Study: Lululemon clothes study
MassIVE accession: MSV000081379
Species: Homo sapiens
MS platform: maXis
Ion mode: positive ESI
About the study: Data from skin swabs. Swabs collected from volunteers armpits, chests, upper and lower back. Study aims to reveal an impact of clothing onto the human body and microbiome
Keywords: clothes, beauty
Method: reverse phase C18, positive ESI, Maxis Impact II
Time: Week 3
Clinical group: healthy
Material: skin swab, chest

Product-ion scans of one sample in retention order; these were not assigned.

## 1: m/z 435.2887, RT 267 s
++++ above 70% of base peak: [255.230]
++ 10-30%: [115.072; 149.130; 159.115; 189.128; 199.093; 200.047; 209.076; 230.123; 238.228; 239.216; 256.234; 278.080; 290.208; 295.124; 302.107; 335.192; 399.239; 415.245; 433.265]
+ below 10%: [93.073; 114.132; 157.119; 165.060; 167.067; 189.106; 219.209; 227.253; 235.131; 236.171; 277.217; 290.113; 307.146; 319.273; 416.289; 419.280]

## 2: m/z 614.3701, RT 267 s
++++ above 70% of base peak: [255.231]
++ 10-30%: [163.060; 245.133; 255.194; 273.238; 435.286; 612.319]
+ below 10%: [96.059; 127.041; 139.096; 141.087; 143.108; 145.046; 155.133; 185.163; 188.135; 193.081; 213.059; 225.087; 238.228; 247.129; 259.197; 267.187; 269.210; 289.228; 307.206; 309.164; 315.064; 347.153; 367.206; 415.233; 455.223; 557.352; 594.273; 600.318; 611.344]

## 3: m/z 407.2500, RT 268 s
++++ above 70% of base peak: [407.254]
+++ 30-70%: [139.050]
++ 10-30%: [125.095; 140.054; 389.244; 405.188]
+ below 10%: [93.061; 95.049; 99.070; 121.035; 121.105; 127.059; 139.117; 149.131; 158.109; 163.114; 189.060; 189.112; 203.059; 203.138; 222.131; 235.172; 276.128; 278.224; 289.104; 335.178; 346.164; 351.248; 355.245; 371.246; 375.211; 384.704; 387.243; 389.169; 390.253; 405.229]

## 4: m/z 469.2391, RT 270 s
++++ above 70% of base peak: [469.243]
++ 10-30%: [93.068; 101.060; 107.087; 119.052; 139.049; 143.070; 187.148; 217.193; 221.152; 227.091; 227.119; 237.197; 243.117; 245.139; 259.153; 267.194; 273.194; 279.194; 280.200; 281.143; 283.174; 299.237; 311.177; 338.654; 343.136; 384.660; 404.253; 408.186; 434.256; 437.215; 451.227; 453.331; 455.249; 467.223; 467.265]

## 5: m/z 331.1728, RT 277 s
++++ above 70% of base peak: [113.059]
+++ 30-70%: [267.161]
++ 10-30%: [109.098; 113.039; 114.039; 137.060; 141.093; 156.122; 157.085; 175.150; 181.119; 181.160; 198.092; 201.150; 203.181; 212.116; 225.145; 237.142; 260.199; 272.168; 277.228; 279.214; 279.238; 284.168; 293.205; 295.193; 295.223; 295.245; 297.185; 299.134; 303.091; 313.127; 315.188; 329.124; 329.250; 329.294]

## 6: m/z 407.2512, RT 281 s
++++ above 70% of base peak: [407.250]
++ 10-30%: [121.036; 139.050; 155.146; 162.062; 184.087; 187.142; 195.106; 215.142; 230.126; 405.243]
+ below 10%: [81.032; 95.083; 97.061; 123.117; 139.018; 140.058; 145.104; 178.108; 179.051; 205.186; 207.142; 247.026; 249.165; 251.200; 257.166; 270.249; 297.095; 313.140; 327.226; 332.158; 347.205; 362.272; 376.216; 388.254; 391.238]

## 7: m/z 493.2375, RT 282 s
++++ above 70% of base peak: [493.240]
+++ 30-70%: [491.300]
++ 10-30%: [83.080; 99.078; 105.055; 114.060; 135.118; 139.071; 171.104; 203.104; 203.140; 208.101; 209.151; 245.014; 245.070; 249.111; 250.197; 255.173; 261.111; 267.115; 269.196; 273.141; 275.152; 275.179; 289.163; 295.275; 303.146; 305.098; 318.242; 331.175; 385.189; 388.709; 455.274; 461.279; 490.467; 491.260]

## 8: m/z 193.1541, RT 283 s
++++ above 70% of base peak: [83.073; 135.115]
+++ 30-70%: [93.070; 119.087; 175.148]
++ 10-30%: [84.074; 88.954; 93.053; 105.071; 108.069; 109.094; 123.117; 133.100; 136.115; 138.135; 147.121; 176.134; 190.107]

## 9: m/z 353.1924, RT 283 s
++++ above 70% of base peak: [353.191]
+++ 30-70%: [334.238]
++ 10-30%: [93.071; 107.071; 107.085; 125.093; 133.093; 137.122; 144.067; 145.102; 149.092; 156.070; 165.096; 167.111; 167.139; 168.106; 169.092; 176.060; 183.108; 196.090; 203.180; 207.157; 219.054; 233.111; 237.127; 271.157; 295.083; 308.153; 315.181; 316.189; 321.095; 335.226; 336.246; 337.259; 351.150; 351.180]

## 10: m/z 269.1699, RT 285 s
++++ above 70% of base peak: [223.130]
++ 10-30%: [95.085; 107.083; 111.080; 122.102; 127.074; 128.084; 129.005; 137.131; 138.062; 155.073; 161.097; 162.057; 172.134; 215.177; 217.198; 228.124; 233.159; 235.207; 241.213; 250.187; 251.192; 252.201; 253.084; 255.195]
+ below 10%: [113.094; 123.116; 124.115; 135.078; 139.065; 159.121; 187.101; 207.173; 215.139; 231.042; 251.161]

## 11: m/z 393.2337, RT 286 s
++++ above 70% of base peak: [393.232]
+++ 30-70%: [87.046; 331.178]
++ 10-30%: [101.060; 107.077; 119.087; 125.095; 131.074; 139.051; 149.101; 165.090; 204.140; 209.114; 210.052; 211.070; 211.142; 222.070; 236.081; 236.161; 245.197; 247.174; 250.193; 281.093; 283.080; 287.203; 295.216; 305.097; 308.197; 329.133; 341.246; 349.047; 357.247; 375.218; 377.263; 384.171; 391.276]

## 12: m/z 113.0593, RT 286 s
++++ above 70% of base peak: [113.060]
+ below 10%: [113.090]

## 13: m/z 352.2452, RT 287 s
++++ above 70% of base peak: [352.243]
+++ 30-70%: [334.234; 335.242]
++ 10-30%: [83.083; 113.113; 118.084; 123.079; 133.095; 136.127; 149.133; 151.070; 157.099; 159.117; 175.115; 177.166; 189.114; 196.092; 198.111; 217.081; 217.142; 223.096; 229.193; 253.303; 275.192; 277.115; 279.220; 285.188; 289.177; 290.215; 321.230; 334.280; 335.215; 336.195; 336.239; 345.178; 350.206]

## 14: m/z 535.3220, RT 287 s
++++ above 70% of base peak: [535.324]
+++ 30-70%: [97.101; 101.058; 501.307; 518.327; 533.305; 533.345]
++ 10-30%: [79.048; 125.098; 177.092; 199.121; 199.149; 203.123; 205.123; 210.122; 227.130; 229.142; 233.214; 247.129; 254.182; 277.174; 305.090; 317.202; 333.170; 352.195; 379.234; 382.191; 393.182; 418.233; 447.253; 459.183; 475.268; 477.276; 482.315; 489.329; 533.275]

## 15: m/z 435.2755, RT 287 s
++++ above 70% of base peak: [433.256; 435.273]
+++ 30-70%: [125.093]
++ 10-30%: [106.074; 107.050; 107.089; 121.046; 135.111; 141.092; 149.079; 155.076; 167.110; 173.114; 177.132; 190.112; 201.011; 205.075; 207.113; 227.127; 236.183; 242.136; 245.132; 249.105; 249.144; 255.230; 259.143; 288.078; 307.146; 319.204; 350.240; 355.285; 373.277; 382.292; 388.206; 415.262; 419.255]

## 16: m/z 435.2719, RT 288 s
++++ above 70% of base peak: [435.274]
+++ 30-70%: [433.259]
++ 10-30%: [106.051; 123.042; 127.110; 135.120; 139.052; 153.091; 167.064; 177.158; 189.123; 201.128; 214.177; 217.111; 229.121; 231.133; 233.081; 243.135; 269.053; 272.102; 306.174; 309.104; 309.164; 315.127; 335.174; 373.263; 374.281; 377.213; 387.250; 399.212; 407.776; 415.242; 419.118; 419.289; 429.224; 432.270]

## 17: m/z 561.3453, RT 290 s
++++ above 70% of base peak: [125.095; 165.127; 277.138; 316.286; 559.330]
+++ 30-70%: [112.072; 129.060; 143.089; 149.097; 158.132; 189.113; 211.134; 223.126; 228.155; 231.179; 234.123; 243.098; 247.211; 249.162; 251.162; 259.121; 268.093; 270.102; 280.262; 283.141; 291.194; 294.245; 298.274; 303.188; 317.171; 317.209; 323.198; 417.218; 419.249; 445.247; 545.353]

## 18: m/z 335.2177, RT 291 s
++++ above 70% of base peak: [335.219]
+++ 30-70%: [333.204]
++ 10-30%: [120.082; 133.093; 139.108; 160.989; 167.023; 169.122; 172.111; 177.156; 209.191; 213.124; 219.175; 220.108; 223.087; 224.095; 238.048; 240.083; 245.014; 245.123; 249.115; 253.180; 270.236; 271.163; 280.140; 285.139; 288.228; 289.246; 293.126; 316.193; 317.171; 317.231; 318.218; 325.804; 333.230; 333.281]

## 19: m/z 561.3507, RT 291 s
++++ above 70% of base peak: [561.352]
+++ 30-70%: [95.048; 345.185; 447.279; 559.310]
++ 10-30%: [98.105; 107.054; 165.129; 185.115; 186.117; 189.119; 193.124; 197.049; 203.154; 211.148; 213.121; 231.124; 241.127; 244.142; 251.159; 253.211; 256.033; 263.082; 267.219; 277.175; 281.097; 289.137; 315.191; 319.187; 336.195; 362.704; 364.215; 408.232; 522.326; 545.332; 559.234]

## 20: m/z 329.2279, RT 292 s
++++ above 70% of base peak: [329.228]
++ 10-30%: [93.069; 97.065; 105.071; 106.080; 111.081; 119.084; 125.055; 135.083; 141.090; 142.092; 143.072; 149.130; 149.150; 161.065; 161.115; 179.106; 186.089; 189.112; 193.120; 209.185; 217.152; 225.084; 226.248; 227.058; 236.097; 240.234; 254.179; 265.218; 279.137; 293.205; 295.224; 310.113; 310.239; 311.222; 313.204]

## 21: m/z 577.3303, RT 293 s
++++ above 70% of base peak: [577.332]
+++ 30-70%: [125.097; 227.128; 401.219; 543.307; 575.339]
++ 10-30%: [83.045; 133.092; 141.091; 143.077; 159.102; 161.090; 171.100; 175.113; 181.159; 205.041; 231.118; 233.193; 247.129; 265.096; 275.132; 277.143; 315.201; 323.184; 333.124; 354.231; 387.200; 437.231; 459.239; 463.261; 508.329; 543.263; 553.794; 557.322; 558.347; 574.323]

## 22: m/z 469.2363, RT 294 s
++++ above 70% of base peak: [469.242]
++ 10-30%: [139.054; 225.111; 245.139; 259.130; 282.141; 467.265]
+ below 10%: [93.071; 109.102; 126.098; 161.098; 172.134; 183.078; 185.064; 194.123; 206.089; 213.127; 237.148; 244.105; 247.101; 251.138; 259.154; 267.116; 268.161; 274.093; 276.128; 277.187; 278.180; 281.139; 282.113; 345.201; 404.205; 407.220; 432.245; 449.265; 467.225]

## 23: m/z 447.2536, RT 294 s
++++ above 70% of base peak: [245.137]
+++ 30-70%: [175.097; 259.153; 429.249]
++ 10-30%: [93.072; 98.991; 111.077; 125.092; 133.066; 135.088; 147.121; 157.107; 171.095; 214.084; 224.058; 227.128; 227.196; 228.129; 243.086; 246.144; 260.159; 261.154; 277.132; 277.251; 291.122; 341.327; 379.200; 383.213; 397.215; 399.132; 402.209; 411.221; 429.211; 430.099; 430.253; 445.251]

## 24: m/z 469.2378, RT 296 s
++++ above 70% of base peak: [469.244]
+++ 30-70%: [128.080; 183.165; 466.192]
++ 10-30%: [94.044; 114.088; 152.093; 161.075; 163.144; 165.060; 175.100; 197.080; 201.153; 204.130; 213.109; 245.146; 250.106; 255.171; 259.089; 259.136; 260.135; 268.165; 279.151; 295.200; 341.187; 349.209; 382.212; 389.216; 391.206; 411.283; 418.271; 425.256; 434.268; 449.258; 449.303; 467.276]

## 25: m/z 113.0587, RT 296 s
++++ above 70% of base peak: [113.057]

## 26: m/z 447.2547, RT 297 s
++++ above 70% of base peak: [227.126; 231.124; 429.250; 431.256; 445.264]
+++ 30-70%: [91.053; 95.052; 105.075; 111.074; 120.088; 121.103; 133.093; 140.143; 142.095; 149.130; 157.124; 173.097; 182.078; 183.135; 205.124; 216.152; 217.134; 232.133; 244.108; 245.140; 246.138; 247.139; 251.140; 257.184; 263.159; 285.085; 291.190; 298.139; 317.156; 332.180; 338.108]

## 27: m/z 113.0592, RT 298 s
++++ above 70% of base peak: [113.058]

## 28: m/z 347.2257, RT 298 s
++++ above 70% of base peak: [347.230]
+++ 30-70%: [113.060]
++ 10-30%: [85.030; 97.074; 114.060; 123.088; 134.090; 135.081; 145.070; 151.097; 153.131; 159.117; 163.083; 195.026; 197.117; 203.129; 223.096; 223.170; 253.034; 255.870; 269.114; 286.208; 287.185; 288.220; 289.140; 292.186; 305.254; 311.219; 313.172; 313.212; 331.004; 331.204; 341.157; 345.215; 345.277; 345.348]

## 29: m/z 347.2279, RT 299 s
++++ above 70% of base peak: [347.227]
+++ 30-70%: [287.197; 305.258]
++ 10-30%: [87.048; 99.054; 114.062; 125.091; 127.072; 149.099; 152.112; 179.106; 183.010; 183.140; 185.053; 189.111; 195.170; 196.176; 200.969; 203.044; 203.129; 204.129; 211.096; 223.170; 229.196; 252.005; 253.113; 281.089; 295.226; 306.257; 307.122; 313.186; 322.141; 327.186; 329.240; 331.176; 338.173]

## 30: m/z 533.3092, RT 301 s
++++ above 70% of base peak: [533.311]
+++ 30-70%: [133.089; 165.050; 185.097; 191.113; 193.159; 194.121; 205.158; 227.130; 245.146; 251.143; 259.130; 263.089; 278.213; 281.194; 303.167; 305.135; 309.167; 310.685; 323.193; 335.187; 344.217; 349.160; 351.232; 361.272; 363.269; 380.737; 433.210; 449.164; 457.261; 477.277; 478.287; 478.335; 495.326; 515.294; 531.330]

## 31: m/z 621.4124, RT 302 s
++++ above 70% of base peak: [621.419]
++ 10-30%: [190.116; 601.367; 619.374]
+ below 10%: [97.059; 98.985; 110.074; 125.093; 149.060; 151.114; 153.092; 171.099; 172.088; 173.095; 181.087; 184.077; 201.139; 205.170; 231.167; 237.118; 253.278; 265.063; 280.160; 313.007; 327.241; 349.220; 399.272; 404.217; 415.237; 431.294; 455.224; 457.990; 477.304; 558.021; 600.348; 619.295]

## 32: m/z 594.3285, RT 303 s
++++ above 70% of base peak: [135.120; 237.076; 351.215; 539.330; 591.306]
+++ 30-70%: [125.091; 137.084; 139.070; 165.071; 171.098; 178.127; 187.072; 189.112; 225.163; 227.131; 229.143; 236.043; 241.155; 245.074; 254.132; 275.198; 279.160; 282.177; 287.197; 293.171; 313.194; 319.103; 326.254; 343.183; 353.187; 367.213; 449.215; 463.226; 491.169; 537.293; 591.258]

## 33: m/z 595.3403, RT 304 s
++++ above 70% of base peak: [595.342]
+++ 30-70%: [351.215]
++ 10-30%: [99.043; 151.076; 161.139; 164.102; 165.127; 171.078; 173.129; 185.078; 191.111; 195.077; 201.097; 202.123; 209.073; 229.110; 235.164; 248.098; 258.186; 263.079; 267.139; 267.151; 281.135; 294.229; 336.181; 343.191; 351.173; 353.229; 359.220; 379.202; 407.248; 488.305; 544.298; 592.315; 593.341; 593.348]

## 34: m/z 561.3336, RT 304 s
++++ above 70% of base peak: [561.338]
+++ 30-70%: [559.329]
++ 10-30%: [85.063; 97.132; 99.045; 99.084; 143.112; 157.119; 183.105; 189.115; 190.135; 195.102; 227.127; 232.103; 247.139; 263.192; 265.134; 279.228; 291.109; 293.168; 313.208; 315.181; 320.218; 335.196; 343.203; 349.131; 357.245; 360.297; 361.681; 363.210; 381.208; 403.233; 406.222; 411.190; 486.324; 559.280]

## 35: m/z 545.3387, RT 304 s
++++ above 70% of base peak: [543.316; 545.344]
+++ 30-70%: [159.080; 185.140; 229.149; 231.128; 233.081; 248.173; 267.157; 290.202; 293.223; 377.264; 384.716; 413.200; 431.283; 464.260; 496.303; 508.268; 527.371; 543.251]
++ 10-30%: [94.067; 101.061; 157.084; 201.170; 207.146; 211.155; 227.163; 237.161; 294.281; 295.235; 331.198; 354.203; 357.260; 381.266; 418.204; 495.886]

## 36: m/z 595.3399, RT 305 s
++++ above 70% of base peak: [595.344]
+++ 30-70%: [425.224; 593.277; 593.333]
++ 10-30%: [97.100; 119.050; 125.100; 133.082; 133.103; 161.081; 163.076; 184.074; 189.107; 192.112; 203.127; 227.133; 245.136; 251.122; 275.199; 281.225; 307.189; 317.696; 352.215; 353.193; 379.204; 381.259; 391.156; 409.259; 415.254; 477.270; 480.193; 481.228; 496.249; 576.381; 578.894; 587.850]

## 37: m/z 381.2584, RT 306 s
++++ above 70% of base peak: [381.261]
++ 10-30%: [127.039; 152.080; 159.118; 165.071; 171.099; 199.094; 235.144; 251.093; 258.176; 273.132; 345.216; 348.149; 363.212; 379.248]
+ below 10%: [103.034; 158.117; 164.074; 180.113; 185.124; 200.107; 201.159; 211.085; 211.123; 245.174; 249.156; 250.109; 271.203; 277.152; 304.202; 308.143; 311.160; 343.225; 364.227; 365.223; 374.191]

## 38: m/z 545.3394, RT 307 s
++++ above 70% of base peak: [545.347]
+++ 30-70%: [101.057; 183.111; 261.210; 321.167; 364.668; 449.730; 543.325]
++ 10-30%: [111.096; 121.101; 155.077; 161.134; 173.132; 201.088; 221.173; 222.128; 229.161; 241.047; 253.145; 267.122; 267.197; 269.059; 269.210; 303.067; 341.210; 345.199; 369.177; 381.181; 383.213; 403.257; 407.210; 411.271; 432.208; 488.582; 525.369; 530.322]

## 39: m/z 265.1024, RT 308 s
++++ above 70% of base peak: [265.104]
++ 10-30%: [101.062; 123.077; 177.129; 201.100; 234.104; 247.151; 247.223; 253.148]
+ below 10%: [109.110; 161.133; 163.114; 181.090; 183.105; 202.103; 219.058; 220.132; 220.203]

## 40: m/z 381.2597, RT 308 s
++++ above 70% of base peak: [381.259]
++ 10-30%: [93.067; 125.031; 156.078; 171.120; 179.107; 189.128; 193.118; 196.947; 239.128; 247.139; 277.135; 285.149; 294.233; 295.190; 303.230; 304.111; 320.189; 332.158; 337.241; 339.065; 344.240; 345.235; 360.187; 361.217; 363.190; 363.217; 363.251; 364.177; 365.292; 366.102; 373.175; 377.186; 379.242]
+ below 10%: [259.198; 309.206]
